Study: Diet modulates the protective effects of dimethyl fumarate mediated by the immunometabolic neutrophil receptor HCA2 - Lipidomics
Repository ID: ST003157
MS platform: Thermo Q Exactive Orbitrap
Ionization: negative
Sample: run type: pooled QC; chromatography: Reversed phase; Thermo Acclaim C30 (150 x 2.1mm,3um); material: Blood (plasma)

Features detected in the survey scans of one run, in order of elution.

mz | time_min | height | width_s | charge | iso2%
1098.5417 | 13.02 | 1.3e5 | 28 | 1 | -
1012.6086 | 13.02 | 1.3e5 | 18 | 1 | -
1267.5790 | 13.02 | 1.2e5 | 22 | 1 | -
886.5987 | 13.02 | 1.1e5 | 11 | - | -
992.5502 | 13.02 | 7.8e4 | 17 | - | -
810.5665 | 13.02 | 7.6e4 | 12 | - | -
1019.5401 | 13.02 | 7.0e4 | 23 | - | -
1087.5313 | 13.02 | 6.3e4 | 23 | - | -
2087.0941 | 13.02 | 6.2e4 | 22 | 1 | -
916.5704 | 13.02 | 5.9e4 | 22 | - | -
2022.1218 | 13.02 | 5.1e4 | 22 | - | -
483.7972 | 13.06 | 2.2e5 | 25 | - | -
438.0981 | 13.06 | 2.2e5 | 11 | - | -
352.8539 | 13.06 | 2.0e5 | 15 | - | -
1182.5007 | 13.06 | 1.3e5 | 27 | 1 | 41
428.0699 | 13.06 | 1.2e5 | 13 | - | -
2164.1021 | 13.06 | 1.1e5 | 21 | 1 | 100
1250.4851 | 13.06 | 9.1e4 | 29 | - | -
1155.5170 | 13.06 | 5.8e4 | 11 | - | -
1200.5948 | 13.06 | 5.1e4 | 7 | - | -
1186.5623 | 13.09 | 1.9e5 | 28 | - | -
1121.5466 | 13.09 | 1.5e5 | 28 | 1 | -
1195.5991 | 13.09 | 1.4e5 | 20 | - | -
1027.5465 | 13.09 | 1.4e5 | 28 | - | -
908.6402 | 13.09 | 1.3e5 | 21 | 1 | -
1512.4836 | 13.09 | 1.2e5 | 18 | 1 | -
1322.5361 | 13.09 | 1.1e5 | 19 | 1 | -
1390.5254 | 13.09 | 1.0e5 | 28 | 1 | -
1263.5841 | 13.09 | 1.0e5 | 20 | 1 | -
1366.4797 | 13.09 | 8.2e4 | 13 | 1 | 62
1148.5821 | 13.09 | 7.1e4 | 25 | - | -
1318.4753 | 13.09 | 6.7e4 | 30 | - | -
1434.4668 | 13.09 | 6.6e4 | 9 | - | -
1331.5713 | 13.09 | 6.6e4 | 7 | - | -
2300.0833 | 13.09 | 6.4e4 | 11 | 1 | -
1029.5457 | 13.09 | 5.4e4 | 27 | - | -
1216.5751 | 13.09 | 5.2e4 | 27 | - | -
1302.4984 | 13.09 | 4.8e4 | 11 | - | -
1502.4522 | 13.09 | 4.5e4 | 18 | - | -
1376.5061 | 13.11 | 2.3e5 | 30 | 1 | -
1444.4959 | 13.11 | 1.7e5 | 19 | 1 | 37
1254.5500 | 13.11 | 1.4e5 | 30 | 1 | -
1162.5165 | 13.11 | 1.4e5 | 35 | 1 | 61
1189.5325 | 13.11 | 1.0e5 | 35 | - | -
1054.5650 | 13.11 | 9.5e4 | 30 | - | -
1298.4912 | 13.11 | 8.7e4 | 33 | 1 | 48
1257.5184 | 13.11 | 8.4e4 | 37 | - | -
1458.5142 | 13.11 | 8.1e4 | 13 | - | -
1325.5064 | 13.11 | 6.2e4 | 18 | 1 | -
1436.4674 | 13.11 | 3.4e4 | 14 | - | -
826.6447 | 13.15 | 3.8e5 | 12 | 1 | 15
780.6380 | 13.15 | 2.1e5 | 12 | 1 | -
1230.5036 | 13.15 | 1.2e5 | 30 | 1 | 60
1580.4726 | 13.15 | 6.8e4 | 18 | 1 | -
1548.8783 | 13.15 | 6.2e4 | 12 | 1 | 67
996.5586 | 13.15 | 5.6e4 | 11 | 1 | -
1064.5459 | 13.15 | 4.1e4 | 11 | - | -
1594.4876 | 13.15 | 3.7e4 | 9 | - | -
1188.5157 | 13.15 | 3.3e4 | 7 | - | -
1480.8914 | 13.18 | 3.1e5 | 14 | 1 | 83
1211.8036 | 13.18 | 8.8e4 | 12 | - | -
928.5718 | 13.18 | 8.6e4 | 14 | 1 | -
1165.7959 | 13.18 | 5.6e4 | 7 | 1 | -
1646.2349 | 13.18 | 3.8e4 | 11 | - | -
1404.5509 | 13.18 | 3.6e4 | 16 | - | -
1851.1975 | 13.18 | 3.5e4 | 11 | - | -
818.6222 | 13.18 | 3.2e4 | 14 | - | -
498.7854 | 13.21 | 3.7e5 | 9 | - | -
512.8009 | 13.21 | 2.9e5 | 9 | - | -
658.3959 | 13.21 | 6.4e4 | 20 | - | -
676.3981 | 13.21 | 6.0e4 | 20 | - | -
796.5509 | 13.24 | 8.4e4 | 13 | 1 | -
394.8916 | 13.24 | 6.3e4 | 25 | - | -
864.5379 | 13.24 | 3.8e4 | 11 | - | -
797.6089 | 13.24 | 3.1e4 | 90 | - | -
777.4749 | 13.27 | 3.9e5 | 14 | 1 | -
776.5637 | 13.27 | 2.6e5 | 14 | 1 | -
757.4174 | 13.27 | 2.2e5 | 14 | 1 | 70
866.6318 | 13.27 | 1.0e5 | 22 | 1 | -
791.5271 | 13.27 | 5.8e4 | 12 | - | -
770.4469 | 13.27 | 5.6e4 | 12 | - | -
781.4982 | 13.27 | 4.9e4 | 12 | - | -
1319.0201 | 13.27 | 4.8e4 | 10 | - | -
781.4613 | 13.27 | 3.9e4 | 10 | - | -
754.6236 | 13.29 | 3.0e5 | 14 | 1 | 13
994.6027 | 13.29 | 3.0e5 | 19 | 1 | 20
897.6361 | 13.29 | 2.8e5 | 16 | 1 | 15
769.6260 | 13.29 | 2.0e5 | 16 | 1 | 14
965.6239 | 13.29 | 1.9e5 | 17 | 1 | 16
798.6057 | 13.29 | 1.8e5 | 19 | 1 | -
1130.5792 | 13.29 | 1.5e5 | 44 | 1 | 22
1033.6115 | 13.29 | 1.4e5 | 17 | 1 | -
1198.5660 | 13.29 | 1.3e5 | 15 | 1 | -
1101.5991 | 13.29 | 1.1e5 | 14 | 1 | -
790.6011 | 13.29 | 1.0e5 | 14 | 1 | 31
1266.5521 | 13.29 | 9.6e4 | 18 | 1 | -
950.6151 | 13.29 | 9.2e4 | 19 | 1 | -
1334.5401 | 13.29 | 7.1e4 | 18 | - | -
868.6114 | 13.29 | 6.2e4 | 7 | - | -
1018.6049 | 13.29 | 6.1e4 | 16 | 1 | -
844.5514 | 13.29 | 5.7e4 | 12 | 1 | -
1402.5286 | 13.29 | 4.8e4 | 40 | 1 | -
932.5281 | 13.29 | 3.7e4 | 9 | - | -
1188.5318 | 13.29 | 3.5e4 | 32 | - | -
1373.5520 | 13.29 | 3.5e4 | 13 | - | -
916.5835 | 13.29 | 3.4e4 | 14 | - | -
1062.5916 | 13.33 | 2.0e5 | 44 | 1 | 18
1169.5872 | 13.33 | 8.4e4 | 15 | 1 | -
1237.5749 | 13.33 | 6.6e4 | 12 | 1 | -
632.5522 | 13.33 | 6.0e4 | 10 | - | -
1305.5642 | 13.33 | 4.6e4 | 13 | - | -
1086.5930 | 13.33 | 4.6e4 | 14 | 1 | 35
880.5359 | 13.33 | 4.6e4 | 11 | 1 | -
878.4088 | 13.33 | 3.7e4 | 12 | - | -
1470.5180 | 13.33 | 3.7e4 | 17 | 1 | -
1538.5061 | 13.33 | 3.7e4 | 11 | - | -
622.5226 | 13.33 | 3.5e4 | 10 | - | -
1154.5836 | 13.33 | 3.2e4 | 15 | 1 | -
744.5594 | 13.36 | 3.3e5 | 14 | 1 | -
769.4448 | 13.36 | 1.5e5 | 14 | - | -
469.7831 | 13.36 | 1.3e5 | 8 | - | -
483.7990 | 13.36 | 1.2e5 | 8 | - | -
791.4904 | 13.36 | 7.5e4 | 14 | - | -
812.5474 | 13.36 | 7.0e4 | 13 | 1 | -
649.5427 | 13.36 | 6.7e4 | 14 | 1 | -
948.5239 | 13.36 | 3.9e4 | 13 | - | -
635.5083 | 13.36 | 3.3e4 | 21 | - | -
547.9601 | 13.40 | 3.4e4 | 96 | - | -
838.6021 | 13.43 | 2.8e5 | 14 | 1 | -
1468.8962 | 13.43 | 1.7e5 | 14 | 1 | 37
974.5787 | 13.43 | 3.7e4 | 14 | 1 | -
1456.8966 | 13.46 | 8.0e4 | 14 | 1 | 39
906.5901 | 13.46 | 6.6e4 | 14 | 1 | -
1536.8831 | 13.46 | 3.6e4 | 13 | 1 | -
868.6503 | 13.48 | 7.9e4 | 23 | - | -
1381.8653 | 13.48 | 4.2e4 | 13 | 1 | -
806.6569 | 13.51 | 2.8e5 | 13 | 1 | 14
842.6340 | 13.51 | 2.0e5 | 17 | 1 | 26
869.6529 | 13.51 | 1.3e5 | 14 | 1 | -
920.6507 | 13.51 | 1.0e5 | 13 | 1 | 20
1494.9122 | 13.51 | 8.3e4 | 14 | 1 | 46
812.5869 | 13.51 | 6.1e4 | 16 | 1 | -
1449.8531 | 13.51 | 3.3e4 | 9 | 1 | -
529.4656 | 13.54 | 1.1e5 | 11 | 1 | -
854.5585 | 13.54 | 3.6e4 | 15 | 1 | -
786.5712 | 13.57 | 1.9e5 | 15 | 1 | -
525.4343 | 13.59 | 3.8e4 | 18 | 1 | -
1034.7431 | 13.62 | 3.5e4 | 11 | 1 | -
609.5614 | 13.67 | 3.0e5 | 11 | 1 | 11
563.5553 | 13.67 | 1.7e5 | 13 | 1 | 9
626.5518 | 13.67 | 1.4e5 | 11 | 1 | -
930.5904 | 13.67 | 9.9e4 | 16 | 1 | 19
599.5326 | 13.67 | 9.2e4 | 11 | 1 | 32
998.5784 | 13.67 | 5.7e4 | 16 | 1 | 21
1134.5541 | 13.67 | 3.6e4 | 16 | 1 | -
1066.5660 | 13.70 | 4.5e4 | 18 | 1 | -
875.6911 | 13.75 | 1.3e5 | 15 | 1 | 19
904.5740 | 13.78 | 1.7e5 | 13 | 1 | -
972.5617 | 13.78 | 9.0e4 | 12 | 1 | -
1040.5499 | 13.78 | 7.5e4 | 12 | 1 | -
816.6173 | 13.78 | 4.4e4 | 15 | 1 | -
1176.5236 | 13.78 | 3.8e4 | 13 | 1 | -
943.6788 | 13.78 | 3.4e4 | 14 | 1 | -
1646.9799 | 13.78 | 3.1e4 | 12 | 1 | 56
826.6464 | 13.81 | 1.7e5 | 12 | 1 | 17
890.6337 | 13.81 | 9.5e4 | 20 | 1 | 28
780.6399 | 13.81 | 9.3e4 | 10 | 1 | -
1108.5368 | 13.81 | 5.9e4 | 12 | 1 | 22
870.6256 | 13.81 | 4.3e4 | 18 | 1 | -
1319.5773 | 13.81 | 3.7e4 | 16 | 1 | -
754.5797 | 13.81 | 3.4e4 | 13 | 1 | -
1604.8694 | 13.84 | 3.1e5 | 12 | 1 | 36
911.6530 | 13.84 | 2.6e5 | 16 | 1 | 16
979.6406 | 13.84 | 1.5e5 | 16 | 1 | 15
783.6423 | 13.84 | 1.5e5 | 16 | 1 | 16
1672.8590 | 13.84 | 1.5e5 | 13 | 1 | 47
1047.6287 | 13.84 | 1.3e5 | 16 | 1 | 18
734.5007 | 13.84 | 1.1e5 | 166 | - | -
1115.6161 | 13.84 | 9.4e4 | 16 | 1 | 18
1740.8471 | 13.84 | 7.5e4 | 10 | 1 | 39
1183.6031 | 13.84 | 7.5e4 | 16 | 1 | -
926.9190 | 13.84 | 5.4e4 | 10 | 2 | -
1387.5650 | 13.84 | 4.0e4 | 15 | 1 | -
960.9132 | 13.84 | 3.8e4 | 12 | 2 | -
892.9251 | 13.84 | 3.6e4 | 12 | 2 | -
667.5162 | 13.87 | 2.0e5 | 169 | - | -
1251.5895 | 13.87 | 5.7e4 | 15 | 1 | -
656.5875 | 13.87 | 5.6e4 | 10 | 1 | -
1008.7264 | 13.87 | 5.4e4 | 12 | 1 | -
762.5695 | 13.87 | 3.5e4 | 15 | 1 | -
1028.9020 | 13.87 | 3.5e4 | 12 | 1 | -
1808.8351 | 13.87 | 3.5e4 | 10 | 1 | -
888.6836 | 13.90 | 3.0e5 | 10 | 1 | 15
857.6807 | 13.90 | 9.9e4 | 28 | 1 | -
956.6714 | 13.90 | 9.3e4 | 11 | 1 | 24
878.6543 | 13.90 | 8.7e4 | 11 | 1 | 44
610.5817 | 13.90 | 7.7e4 | 11 | 1 | -
905.6734 | 13.90 | 4.5e4 | 11 | 1 | -
925.6683 | 13.90 | 3.7e4 | 16 | 1 | -
1452.9010 | 13.93 | 4.1e4 | 9 | 1 | -
695.5513 | 13.97 | 3.3e4 | 11 | 1 | -
827.6324 | 13.97 | 3.3e4 | 6 | - | -
788.5865 | 14.00 | 2.2e5 | 14 | 1 | 16
778.5813 | 14.00 | 1.9e5 | 12 | 1 | 15
1500.9231 | 14.00 | 8.0e4 | 12 | 1 | 40
856.5739 | 14.00 | 4.2e4 | 15 | 1 | -
864.6183 | 14.02 | 8.8e4 | 17 | 1 | -
849.6763 | 14.02 | 5.9e4 | 14 | 1 | -
828.5967 | 14.02 | 4.9e4 | 11 | - | -
820.6135 | 14.02 | 4.7e4 | 19 | 1 | 18
846.5699 | 14.02 | 4.6e4 | 12 | 1 | -
873.6791 | 14.05 | 3.9e4 | 14 | 1 | -
1265.8179 | 14.05 | 3.1e4 | 11 | 1 | -
918.6661 | 14.05 | 3.1e4 | 20 | 1 | -
816.6629 | 14.08 | 3.1e5 | 11 | - | -
862.6699 | 14.08 | 1.5e5 | 11 | 1 | -
868.6498 | 14.08 | 9.2e4 | 24 | - | -
802.4889 | 14.08 | 5.5e4 | 146 | - | -
852.6388 | 14.08 | 5.2e4 | 13 | 1 | 41
752.5654 | 14.08 | 4.6e4 | 11 | 1 | -
766.5808 | 14.08 | 3.4e4 | 11 | 1 | -
930.6579 | 14.10 | 5.3e4 | 13 | 1 | -
1089.6045 | 14.10 | 3.4e4 | 22 | 1 | -
817.6497 | 14.13 | 2.6e5 | 21 | 1 | 13
953.6285 | 14.15 | 5.1e4 | 23 | 1 | -
1021.6165 | 14.15 | 3.9e4 | 21 | 1 | -
812.5869 | 14.19 | 1.9e5 | 14 | 1 | -
1118.5802 | 14.19 | 3.8e4 | 20 | - | -
802.5818 | 14.21 | 3.4e5 | 11 | 1 | -
829.6050 | 14.21 | 1.3e5 | 12 | - | -
870.5697 | 14.21 | 8.1e4 | 11 | 1 | 24
1050.5922 | 14.21 | 5.2e4 | 18 | 1 | -
938.5584 | 14.21 | 5.0e4 | 11 | 1 | 26
757.6273 | 14.21 | 4.7e4 | 23 | - | -
1006.5445 | 14.21 | 4.3e4 | 11 | 1 | 25
880.5745 | 14.21 | 4.2e4 | 14 | 1 | -
1074.5317 | 14.21 | 3.4e4 | 11 | 1 | 33
1186.5686 | 14.21 | 3.1e4 | 23 | 1 | -
884.6446 | 14.24 | 1.8e5 | 22 | 1 | 26
974.5781 | 14.24 | 1.1e5 | 13 | 1 | 20
1110.5538 | 14.24 | 6.0e4 | 13 | 1 | 26
982.6048 | 14.24 | 5.6e4 | 18 | 1 | -
786.6066 | 14.24 | 4.2e4 | 25 | 1 | -
952.6333 | 14.24 | 3.5e4 | 18 | - | -
906.5902 | 14.26 | 1.8e5 | 15 | 1 | 19
914.6171 | 14.26 | 8.8e4 | 20 | 1 | 13
1042.5662 | 14.26 | 8.7e4 | 13 | 1 | 19
908.6468 | 14.26 | 5.9e4 | 22 | 1 | -
1178.5421 | 14.26 | 4.6e4 | 13 | 1 | 29
1246.5273 | 14.26 | 3.6e4 | 17 | 1 | 27
830.6351 | 14.26 | 3.4e4 | 10 | - | -
840.6622 | 14.30 | 1.5e5 | 14 | 1 | -
910.6599 | 14.30 | 1.0e5 | 21 | - | -
794.6566 | 14.30 | 8.2e4 | 14 | 1 | 15
869.6858 | 14.30 | 3.1e4 | 23 | - | -
872.6886 | 14.32 | 3.2e5 | 14 | 1 | 16
826.6829 | 14.32 | 2.3e5 | 14 | 1 | 14
892.6494 | 14.32 | 1.4e5 | 23 | 1 | -
940.6771 | 14.32 | 7.9e4 | 12 | 1 | 17
889.6789 | 14.35 | 4.9e4 | 12 | 1 | -
1225.8212 | 14.35 | 4.0e4 | 12 | 1 | -
592.4615 | 14.37 | 3.9e4 | 16 | 1 | -
655.3383 | 14.41 | 3.5e5 | 7 | 1 | 63
734.4465 | 14.41 | 2.0e5 | 7 | 1 | -
720.3941 | 14.41 | 1.9e5 | 7 | - | -
689.4115 | 14.41 | 1.7e5 | 6 | 1 | -
710.3646 | 14.41 | 1.4e5 | 7 | 1 | -
679.3820 | 14.41 | 1.2e5 | 8 | - | -
692.3845 | 14.41 | 8.7e4 | 7 | - | -
394.8918 | 14.41 | 8.1e4 | 7 | - | -
663.3722 | 14.41 | 7.0e4 | 7 | - | -
724.4173 | 14.41 | 6.1e4 | 7 | - | -
605.8919 | 14.41 | 4.7e4 | 80 | - | -
841.6167 | 14.41 | 4.5e4 | 19 | - | -
824.4720 | 14.41 | 4.4e4 | 87 | - | -
336.8598 | 14.41 | 4.2e4 | 13 | - | -
960.4472 | 14.41 | 4.1e4 | 85 | 1 | -
472.8356 | 14.41 | 3.8e4 | 13 | - | -
612.8718 | 14.41 | 3.7e4 | 19 | - | -
718.8606 | 14.41 | 3.5e4 | 24 | - | -
734.8306 | 14.41 | 3.5e4 | 15 | - | -
408.9082 | 14.41 | 3.3e4 | 13 | - | -
1179.8176 | 14.41 | 3.2e4 | 11 | - | -
656.8890 | 14.44 | 3.8e5 | 21 | 1 | 4
724.8767 | 14.44 | 3.3e5 | 18 | 1 | -
780.5952 | 14.44 | 3.1e5 | 12 | 1 | 13
602.9163 | 14.44 | 2.6e5 | 18 | 1 | -
792.8645 | 14.44 | 2.2e5 | 18 | 1 | -
670.9048 | 14.44 | 1.9e5 | 21 | 1 | -
534.9283 | 14.44 | 1.6e5 | 27 | 1 | -
452.9248 | 14.44 | 1.6e5 | 26 | - | -
738.8927 | 14.44 | 1.4e5 | 21 | 1 | -
293.1769 | 14.44 | 1.4e5 | 13 | 1 | -
866.6327 | 14.44 | 1.4e5 | 15 | 1 | -
806.8805 | 14.44 | 1.2e5 | 19 | 1 | -
860.8529 | 14.44 | 1.2e5 | 23 | 1 | -
646.8600 | 14.44 | 1.2e5 | 28 | - | -
578.8722 | 14.44 | 1.1e5 | 49 | - | -
510.8839 | 14.44 | 8.4e4 | 52 | - | -
928.8405 | 14.44 | 8.2e4 | 23 | 1 | -
874.8684 | 14.44 | 8.0e4 | 19 | - | -
311.2028 | 14.44 | 7.9e4 | 16 | 1 | -
698.8769 | 14.44 | 7.8e4 | 18 | - | -
782.8355 | 14.44 | 7.4e4 | 21 | - | -
384.9368 | 14.44 | 7.3e4 | 18 | - | -
466.9403 | 14.44 | 6.9e4 | 21 | - | -
630.8893 | 14.44 | 6.6e4 | 24 | - | -
565.4416 | 14.44 | 6.4e4 | 12 | 1 | -
848.5838 | 14.44 | 5.8e4 | 12 | 1 | -
378.1549 | 14.44 | 5.3e4 | 20 | - | -
942.8568 | 14.44 | 5.1e4 | 19 | - | -
582.8840 | 14.44 | 4.9e4 | 45 | - | -
766.8646 | 14.44 | 4.8e4 | 16 | - | -
514.8959 | 14.44 | 4.8e4 | 18 | - | -
616.9312 | 14.44 | 4.7e4 | 16 | - | -
892.4595 | 14.44 | 4.5e4 | 85 | 1 | -
592.8877 | 14.44 | 4.3e4 | 33 | - | -
580.8696 | 14.44 | 4.3e4 | 43 | - | -
864.8388 | 14.44 | 4.2e4 | 19 | - | -
598.8566 | 14.44 | 4.2e4 | 26 | - | -
666.8428 | 14.44 | 4.2e4 | 12 | - | -
796.8511 | 14.44 | 4.2e4 | 21 | - | -
596.8987 | 14.44 | 4.1e4 | 13 | - | -
1028.4358 | 14.44 | 3.9e4 | 77 | 1 | -
916.5726 | 14.44 | 3.8e4 | 12 | 1 | -
834.8542 | 14.44 | 3.8e4 | 12 | - | -
664.8872 | 14.44 | 3.8e4 | 12 | - | -
673.8800 | 14.44 | 3.6e4 | 58 | - | -
700.9154 | 14.44 | 3.6e4 | 23 | - | -
800.8634 | 14.44 | 3.5e4 | 12 | - | -
984.5605 | 14.44 | 3.5e4 | 13 | - | -
1064.8159 | 14.44 | 3.5e4 | 15 | - | -
1096.4207 | 14.44 | 3.4e4 | 16 | 1 | -
604.8743 | 14.44 | 3.4e4 | 21 | - | -
902.8405 | 14.44 | 3.4e4 | 12 | - | -
626.8780 | 14.44 | 3.3e4 | 15 | - | -
496.9514 | 14.44 | 3.3e4 | 19 | - | -
712.8924 | 14.44 | 3.2e4 | 19 | - | -
898.8319 | 14.44 | 3.1e4 | 12 | - | -
684.9187 | 14.44 | 3.1e4 | 18 | - | -
752.9070 | 14.44 | 3.1e4 | 21 | - | -
297.1540 | 14.44 | 3.1e4 | 16 | - | -
792.6172 | 14.47 | 1.0e5 | 19 | 1 | -
714.8482 | 14.47 | 9.0e4 | 46 | - | -
996.8285 | 14.47 | 5.5e4 | 19 | - | -
850.8238 | 14.47 | 5.4e4 | 19 | - | -
564.9390 | 14.47 | 5.1e4 | 24 | - | -
1251.5893 | 14.47 | 5.0e4 | 16 | - | -
918.8121 | 14.47 | 4.8e4 | 19 | - | -
632.9275 | 14.47 | 4.6e4 | 25 | - | -
650.8716 | 14.47 | 4.6e4 | 21 | - | -
660.8755 | 14.47 | 4.6e4 | 23 | - | -
728.8635 | 14.47 | 4.4e4 | 29 | - | -
716.8455 | 14.47 | 3.9e4 | 12 | - | -
648.8575 | 14.47 | 3.6e4 | 21 | - | -
1010.8457 | 14.47 | 3.6e4 | 21 | - | -
633.1169 | 14.47 | 3.1e4 | 88 | - | -
814.6457 | 14.51 | 1.6e5 | 13 | 1 | -
836.6440 | 14.51 | 1.1e5 | 11 | 1 | 37
768.6398 | 14.51 | 9.7e4 | 13 | 1 | -
914.6613 | 14.51 | 8.4e4 | 11 | 1 | -
754.5791 | 14.51 | 6.7e4 | 11 | 1 | -
1550.8971 | 14.51 | 4.7e4 | 11 | - | -
889.7195 | 14.51 | 4.5e4 | 9 | 1 | -
1319.5785 | 14.51 | 3.6e4 | 15 | - | -
1618.8846 | 14.51 | 3.5e4 | 9 | 1 | -
497.1410 | 14.51 | 3.2e4 | 94 | - | -
846.6727 | 14.54 | 3.7e5 | 11 | 1 | 14
1482.9115 | 14.54 | 2.7e5 | 12 | 1 | 40
800.6669 | 14.54 | 2.6e5 | 11 | 1 | 14
728.5649 | 14.54 | 1.8e5 | 12 | 1 | -
911.6542 | 14.54 | 1.7e5 | 17 | 1 | 18
979.6412 | 14.54 | 1.0e5 | 15 | 1 | 16
783.6420 | 14.54 | 9.5e4 | 16 | 1 | 13
1047.6291 | 14.54 | 7.1e4 | 20 | 1 | -
1115.6164 | 14.54 | 7.0e4 | 15 | 1 | -
1183.6038 | 14.54 | 5.7e4 | 16 | 1 | -
766.5442 | 14.54 | 3.6e4 | 12 | 1 | -
513.4338 | 14.54 | 3.5e4 | 8 | - | -
984.7121 | 14.54 | 3.4e4 | 9 | 1 | -
656.5151 | 14.54 | 3.1e4 | 8 | - | -
862.6022 | 14.56 | 9.2e4 | 12 | 1 | -
796.5531 | 14.56 | 3.9e4 | 12 | 1 | -
565.1287 | 14.56 | 3.2e4 | 90 | - | -
814.6020 | 14.59 | 3.6e5 | 15 | 1 | 14
882.5903 | 14.59 | 7.6e4 | 14 | 1 | -
1016.7332 | 14.59 | 5.0e4 | 11 | 1 | -
872.5853 | 14.62 | 9.9e4 | 14 | 1 | 17
940.5730 | 14.62 | 6.1e4 | 14 | 1 | -
1008.5613 | 14.62 | 5.1e4 | 14 | 1 | -
950.5778 | 14.62 | 4.8e4 | 11 | 1 | -
1018.5654 | 14.62 | 4.7e4 | 14 | 1 | -
1076.5492 | 14.62 | 4.5e4 | 9 | 1 | -
682.5311 | 14.65 | 3.3e4 | 9 | 1 | -
818.6316 | 14.74 | 1.5e5 | 26 | 1 | -
914.5545 | 14.74 | 9.7e4 | 10 | 1 | -
982.5405 | 14.74 | 7.1e4 | 10 | - | -
1401.5742 | 14.77 | 3.5e5 | 21 | - | -
1334.5910 | 14.77 | 3.2e5 | 21 | 1 | -
1469.5630 | 14.77 | 2.5e5 | 21 | 1 | -
